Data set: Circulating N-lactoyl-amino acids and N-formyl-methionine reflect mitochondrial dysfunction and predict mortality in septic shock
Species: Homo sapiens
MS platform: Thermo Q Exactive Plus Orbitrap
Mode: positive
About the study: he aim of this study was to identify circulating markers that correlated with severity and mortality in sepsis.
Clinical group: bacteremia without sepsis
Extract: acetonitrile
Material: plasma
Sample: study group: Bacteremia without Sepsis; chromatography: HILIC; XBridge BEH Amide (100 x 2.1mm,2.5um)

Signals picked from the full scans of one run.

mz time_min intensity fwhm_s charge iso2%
520.945 6.24 2.7e5 22 - -
481.916 6.24 2.6e5 18 - -
730.893 6.24 2.3e5 15 - -
156.042 6.24 1.9e5 7 - -
356.913 6.26 8.0e5 5 - -
400.903 6.26 5.6e5 5 - -
610.852 6.26 4.2e5 6 - -
106.972 6.26 3.1e5 36 - -
212.936 6.26 2.9e5 3 - -
146.926 6.26 2.3e5 20 - -
266.923 6.26 2.0e5 20 - -
296.918 6.28 8.2e5 5 - -
146.118 6.28 4.3e5 5 - -
162.113 6.28 3.9e5 5 - -
78.956 6.28 3.8e5 8 - -
380.900 6.28 3.1e5 5 - -
208.939 6.28 2.9e5 5 - -
370.999 6.28 2.7e5 5 - -
392.981 6.28 1.8e5 5 - -
184.920 6.28 1.6e5 4 - -
339.038 6.28 1.2e5 17 - -
264.119 6.30 4.3e5 5 - -
329.083 6.30 1.7e5 5 - -
192.074 6.30 1.6e5 13 - -
156.070 6.30 1.5e5 8 - -
143.154 6.30 8.1e4 11 - -
265.116 6.30 6.1e4 17 - -
201.044 6.30 4.3e4 12 - -
443.014 6.32 8.5e5 6 1 10
464.996 6.32 7.4e5 7 1 17
198.085 6.32 6.8e5 7 - -
463.016 6.32 5.0e5 6 1 -
486.978 6.32 4.9e5 7 1 -
441.034 6.32 4.2e5 6 1 -
151.048 6.32 3.8e5 7 - -
185.032 6.32 3.2e5 7 - -
203.103 6.32 3.2e5 7 - -
109.060 6.32 2.8e5 12 - -
152.032 6.32 2.1e5 6 - -
244.079 6.32 1.9e5 5 - -
396.987 6.32 1.7e5 6 - -
156.070 6.32 1.4e5 6 - -
568.981 6.32 1.4e5 8 - -
214.059 6.32 1.1e5 7 - -
288.087 6.32 9.3e4 15 - -
225.085 6.32 9.2e4 5 - -
314.096 6.32 8.3e4 5 - -
288.119 6.32 7.8e4 6 - -
228.233 6.32 4.9e4 20 - -
314.147 6.32 4.4e4 21 - -
436.979 6.32 4.3e4 6 - -
695.073 6.34 7.9e5 5 1 34
717.055 6.34 5.8e5 5 1 39
155.043 6.34 5.8e5 5 - -
84.045 6.34 4.5e5 23 - -
353.023 6.34 4.1e5 6 - -
159.113 6.34 4.0e5 8 - -
176.103 6.34 3.9e5 7 - -
739.037 6.34 3.7e5 5 1 -
148.061 6.34 3.6e5 7 - -
159.077 6.34 3.6e5 7 - -
217.082 6.34 3.2e5 7 - -
375.005 6.34 3.0e5 6 1 -
285.069 6.34 2.7e5 5 - -
271.090 6.34 1.8e5 5 - -
227.064 6.34 1.6e5 4 - -
263.056 6.34 1.5e5 6 - -
214.032 6.34 1.4e5 7 - -
779.029 6.34 1.3e5 5 - -
162.076 6.34 1.3e5 22 - -
133.061 6.34 1.2e5 11 - -
78.765 6.34 1.2e5 5 - -
106.050 6.34 1.2e5 10 - -
120.066 6.34 1.1e5 7 - -
209.073 6.34 1.1e5 7 - -
229.050 6.34 1.0e5 5 - -
289.072 6.34 9.3e4 15 - -
271.078 6.34 8.3e4 6 - -
845.000 6.34 7.0e4 5 - -
142.035 6.34 6.8e4 5 - -
187.144 6.34 6.5e4 8 - -
90.055 6.34 5.9e4 21 - -
287.092 6.34 4.6e4 6 - -
480.969 6.34 3.3e4 5 - -
165.051 6.36 2.1e5 11 - -
359.041 6.36 1.6e5 8 - -
263.088 6.36 1.5e5 8 - -
93.065 6.36 1.5e5 23 - -
171.096 6.36 1.3e5 22 - -
367.991 6.36 8.5e4 7 - -
330.098 6.36 8.3e4 7 - -
381.024 6.36 6.0e4 7 - -
171.076 6.36 5.9e4 20 - -
247.004 6.36 5.2e4 7 - -
329.005 6.36 5.1e4 17 - -
217.118 6.36 4.7e4 6 - -
182.081 6.36 4.3e4 8 - -
87.046 6.36 3.8e4 20 - -
194.033 6.38 4.1e5 17 1 -
392.116 6.38 3.8e5 12 - -
359.124 6.38 2.8e5 18 1 -
379.150 6.38 1.7e5 6 - -
250.112 6.38 8.6e4 19 - -
82.052 6.38 8.2e4 21 - -
132.102 6.38 7.6e4 22 - -
93.045 6.38 7.6e4 20 - -
501.199 6.38 6.8e4 16 - -
572.236 6.38 5.5e4 11 - -
334.137 6.38 4.8e4 16 - -
251.100 6.38 4.2e4 17 - -
457.161 6.38 4.0e4 12 - -
206.067 6.38 3.7e4 16 - -
528.199 6.38 3.6e4 11 - -
111.068 6.38 3.6e4 13 - -
81.053 6.38 3.2e4 14 - -
128.082 6.38 3.1e4 16 - -
274.910 6.40 6.1e5 10 - -
263.124 6.40 5.1e5 7 1 -
318.900 6.40 3.1e5 10 - -
340.882 6.40 2.5e5 10 - -
157.074 6.40 2.3e5 22 - -
111.055 6.40 1.9e5 22 - -
95.060 6.40 1.1e5 21 - -
108.056 6.40 1.1e5 17 - -
356.913 6.40 9.8e4 7 - -
135.096 6.40 7.2e4 20 - -
129.139 6.40 6.8e4 11 - -
486.865 6.40 6.7e4 9 - -
400.903 6.40 3.9e4 7 - -
78.046 6.40 2.7e4 15 - -
145.134 6.42 1.3e5 10 - -
180.898 6.42 1.1e5 5 - -
256.300 6.42 8.1e4 22 - -
446.846 6.42 7.8e4 9 - -
422.885 6.42 7.4e4 9 - -
424.864 6.42 7.1e4 9 - -
526.884 6.42 3.9e4 7 - -
128.107 6.42 3.9e4 20 - -
462.878 6.42 3.5e4 7 - -
654.830 6.42 3.5e4 6 - -
552.810 6.42 3.5e4 6 - -
399.347 6.42 2.7e4 14 - -
110.075 6.42 2.5e4 15 - -
147.113 6.44 8.2e5 24 1 -
205.118 6.44 4.4e5 23 1 -
279.056 6.44 4.3e5 6 - -
257.062 6.44 2.6e5 6 1 -
301.039 6.44 2.3e5 6 - -
323.020 6.44 1.4e5 6 - -
430.162 6.44 1.3e5 20 - -
288.004 6.44 1.3e5 9 - -
279.045 6.44 1.1e5 5 - -
81.045 6.44 8.3e4 22 - -
236.090 6.44 6.8e4 6 - -
363.013 6.44 6.5e4 7 - -
99.067 6.44 6.4e4 22 - -
119.086 6.44 5.0e4 22 - -
309.986 6.44 4.8e4 6 - -
428.985 6.44 4.3e4 5 - -
172.072 6.44 4.0e4 19 - -
235.921 6.44 3.6e4 7 - -
548.865 6.44 3.6e4 7 - -
188.176 6.44 3.5e4 15 - -
298.089 6.44 3.4e4 5 - -
332.895 6.44 3.3e4 9 - -
304.061 6.44 3.1e4 13 - -
139.050 6.44 3.0e4 16 - -
187.126 6.44 2.8e4 15 - -
109.076 6.44 2.6e4 17 - -
253.090 6.44 2.5e4 6 - -
371.187 6.46 1.7e5 10 - -
125.071 6.46 1.5e5 19 - -
337.153 6.46 1.4e5 9 - -
395.117 6.46 1.4e5 14 - -
399.128 6.46 9.7e4 9 - -
329.031 6.46 7.7e4 9 - -
191.066 6.46 4.7e4 7 - -
291.012 6.46 4.3e4 11 - -
89.042 6.46 4.0e4 11 - -
196.031 6.46 3.1e4 11 - -
151.070 6.46 3.1e4 10 - -
94.930 6.46 2.6e4 11 - -
144.102 6.48 2.7e4 17 - -
346.020 6.50 5.8e5 6 1 -
145.097 6.50 2.6e5 6 - -
368.002 6.50 1.4e5 5 - -
290.884 6.50 6.6e4 10 - -
216.134 6.50 4.7e4 5 - -
138.066 6.50 4.2e4 19 - -
157.083 6.50 4.0e4 20 - -
298.053 6.52 5.2e5 10 1 9
276.119 6.52 2.3e5 6 - -
132.077 6.52 7.5e4 19 - -
342.017 6.52 4.5e4 9 - -
265.176 6.52 3.3e4 6 - -
311.124 6.52 3.1e4 6 - -
462.176 6.52 2.6e4 6 - -
246.924 6.55 2.4e5 8 - -
270.885 6.55 1.4e5 8 - -
310.877 6.55 9.2e4 6 - -
364.171 6.55 8.8e4 5 - -
375.188 6.55 7.6e4 9 - -
238.092 6.55 5.3e4 6 - -
244.129 6.55 2.7e4 5 - -
262.888 6.57 4.6e5 5 - -
204.913 6.57 3.1e5 8 - -
284.870 6.57 2.7e5 5 - -
306.852 6.57 2.2e5 6 - -
180.895 6.57 1.7e5 6 - -
456.999 6.57 9.7e4 6 - -
435.017 6.57 9.6e4 6 - -
363.224 6.57 9.6e4 8 - -
183.965 6.57 9.4e4 5 - -
346.844 6.57 8.2e4 5 - -
158.913 6.57 6.7e4 5 - -
144.934 6.57 6.0e4 5 - -
166.917 6.57 5.9e4 5 - -
478.980 6.57 5.8e4 5 - -
388.855 6.57 5.7e4 5 - -
413.035 6.57 4.4e4 5 - -
412.816 6.57 3.5e4 5 - -
194.103 6.57 3.4e4 14 - -
286.916 6.59 1.1e5 8 - -
220.887 6.59 5.4e4 6 - -
136.076 6.59 3.1e4 17 - -
114.091 6.61 4.4e5 26 - -
88.076 6.61 4.0e5 24 - -
75.055 6.61 3.4e5 17 - -
104.071 6.61 2.6e5 20 - -
143.118 6.61 1.8e5 8 - -
144.982 6.61 1.5e5 14 - -
91.054 6.61 9.6e4 22 - -
100.076 6.61 9.5e4 23 - -
97.040 6.61 8.6e4 21 - -
90.091 6.61 6.3e4 21 - -
89.035 6.61 4.8e4 13 - -
136.062 6.61 4.6e4 21 - -
192.106 6.61 4.2e4 20 - -
112.051 6.61 4.0e4 20 - -
318.060 6.61 3.9e4 16 - -
160.901 6.61 3.3e4 13 - -
116.082 6.61 2.8e4 15 - -
167.104 6.61 2.8e4 14 - -
407.214 6.63 3.1e5 4 - -
555.053 6.63 2.9e5 19 - -
114.066 6.63 2.5e5 39 - -
180.088 6.63 2.3e5 5 - -
100.112 6.63 1.8e5 19 - -
152.071 6.63 8.2e4 22 - -
115.050 6.63 5.4e4 21 - -
135.081 6.63 5.3e4 21 - -
126.066 6.63 5.0e4 16 - -
97.076 6.63 3.6e4 22 - -
127.050 6.65 3.5e5 7 - -
101.071 6.65 2.7e5 25 - -
118.123 6.65 2.7e5 24 - -
145.097 6.65 2.5e5 12 - -
134.045 6.65 2.0e5 34 - -
85.040 6.65 1.4e5 26 - -
349.017 6.67 5.2e5 32 - -
203.103 6.67 3.1e5 21 - -
293.460 6.69 2.9e5 8 - -
70.065 6.69 2.8e5 7 - -
74.060 6.69 2.6e5 13 - -
101.047 6.69 2.3e5 7 - -
627.128 6.71 7.4e5 6 - -
146.044 6.71 6.6e5 7 - -
73.399 6.71 5.6e5 6 - -
293.434 6.71 5.5e5 6 - -
77.800 6.71 5.1e5 7 - -
73.524 6.71 3.1e5 7 - -
176.055 6.71 2.3e5 8 - -
75.946 6.71 1.8e5 10 - -
236.090 6.71 1.7e5 10 - -
190.084 6.71 1.5e5 8 - -
130.159 6.71 1.2e5 18 - -
175.031 6.73 8.5e5 5 - -
349.054 6.73 8.5e5 6 - -
991.119 6.73 7.6e5 5 - -
390.082 6.73 6.3e5 3 - -
83.060 6.73 4.0e5 13 - -
369.001 6.73 3.7e5 8 - -
292.760 6.73 3.7e5 9 - -
86.057 6.73 1.9e5 8 - -
307.114 6.76 6.2e5 10 - -
350.119 6.76 3.0e5 5 - -
205.082 6.76 2.2e5 15 - -
217.082 6.76 1.8e5 17 - -
158.092 6.76 1.4e5 6 - -
78.768 6.78 3.1e5 20 - -
937.207 6.78 2.4e5 6 - -
351.013 6.78 2.2e5 25 - -
683.065 6.78 1.5e5 15 - -
298.053 6.78 1.2e5 14 - -
74.096 6.80 3.0e5 37 - -
145.061 6.80 5.9e4 11 - -
315.110 6.82 2.5e5 12 - -
315.138 6.82 2.2e5 11 - -
314.897 6.82 2.2e5 7 - -
93.065 6.82 1.8e5 55 - -
315.115 6.82 1.8e5 9 - -
124.037 6.82 1.6e5 14 - -
315.039 6.82 1.5e5 9 - -
959.190 6.82 1.2e5 11 - -
337.124 6.82 1.1e5 4 - -
607.170 6.82 9.0e4 6 - -
968.136 6.82 8.3e4 5 - -
279.159 6.82 7.3e4 25 - -
997.138 6.82 7.1e4 12 - -
79.019 6.82 5.2e4 9 - -
315.095 6.84 6.8e5 23 - -
315.105 6.84 5.0e5 14 - -
629.153 6.84 4.4e5 14 1 -
80.050 6.84 3.9e5 32 - -
85.040 6.84 2.1e5 9 - -
124.087 6.84 2.0e5 126 - -
83.060 6.84 2.0e5 66 - -
667.100 6.84 1.9e5 24 - -
363.224 6.84 1.6e5 5 - -
146.980 6.84 1.0e5 206 - -
109.060 6.84 8.6e4 39 - -
556.056 6.84 8.5e4 25 - -
192.106 6.84 7.5e4 7 - -
130.069 6.84 3.5e4 15 - -
407.214 6.86 3.3e5 8 1 -
84.044 6.86 2.9e5 9 - -
72.081 6.86 1.2e5 109 - -
157.061 6.86 1.2e5 8 - -
276.196 6.86 8.0e4 316 - -
263.124 6.86 5.8e4 23 - -
314.705 6.86 4.4e4 6 - -
451.167 6.88 5.4e5 6 1 -
451.203 6.88 3.1e5 11 1 -
323.181 6.88 1.2e5 6 - -
256.300 6.88 1.1e5 186 - -
329.201 6.88 1.1e5 4 - -
689.083 6.88 9.1e4 24 - -
204.098 6.88 7.4e4 11 - -
981.171 6.88 6.0e4 15 - -
990.120 6.88 5.6e4 7 - -
160.080 6.88 4.6e4 9 - -
279.102 6.88 4.4e4 23 - -
206.122 6.88 3.0e4 22 - -
282.058 6.90 8.4e5 9 1 12
473.149 6.90 5.8e5 6 1 -
129.102 6.90 4.8e5 4 1 -
128.953 6.90 2.4e5 6 - -
104.992 6.90 1.7e5 83 - -
132.102 6.90 1.1e5 38 - -
73.076 6.90 1.0e5 340 - -
375.188 6.90 8.6e4 6 - -
315.262 6.90 8.5e4 8 - -
188.092 6.90 6.7e4 21 - -
331.074 6.90 6.2e4 11 - -
161.038 6.90 5.8e4 5 - -
557.049 6.90 4.7e4 22 - -
974.153 6.90 4.1e4 12 - -
115.123 6.90 3.8e4 23 - -
118.050 6.90 3.1e4 61 - -
75.055 6.92 4.6e5 12 - -
419.177 6.92 4.2e5 8 1 -
393.057 6.92 3.2e5 21 - -
159.113 6.92 1.2e5 15 - -
638.100 6.92 1.2e5 24 - -
302.020 6.92 9.7e4 26 - -
660.081 6.92 8.9e4 25 - -
191.091 6.92 5.8e4 17 - -
178.090 6.92 5.7e4 34 - -
286.104 6.92 5.2e4 18 - -
153.159 6.92 4.5e4 16 - -
146.117 6.92 3.7e4 11 - -
168.077 6.92 3.6e4 18 - -
112.100 6.92 3.5e4 5 - -
355.033 6.92 3.4e4 19 - -
345.022 6.92 3.0e4 21 - -
137.107 6.92 2.8e4 292 - -
555.053 6.94 3.6e5 28 - -
118.123 6.94 3.2e5 80 - -
375.008 6.94 2.3e5 29 - -
381.026 6.94 1.5e5 56 - -
148.060 6.94 1.2e5 30 - -
152.071 6.94 9.2e4 83 - -
133.061 6.94 7.9e4 66 - -
437.187 6.94 7.7e4 6 - -
370.999 6.94 7.7e4 64 - -
153.066 6.94 3.9e4 17 - -
324.148 6.94 3.3e4 22 - -
435.029 6.94 2.7e4 6 - -
153.077 6.94 2.4e4 22 - -
128.954 6.96 4.4e5 5 - -
337.142 6.96 2.5e5 28 - -
651.134 6.96 1.6e5 22 1 -
408.179 6.96 9.0e4 24 - -
120.066 6.96 8.8e4 38 - -
315.126 6.96 6.1e4 17 - -
132.077 6.96 5.0e4 32 - -
300.167 6.96 4.6e4 5 - -
695.097 6.96 3.4e4 23 - -
727.034 6.96 2.7e4 23 - -
295.150 6.98 5.8e5 7 1 -
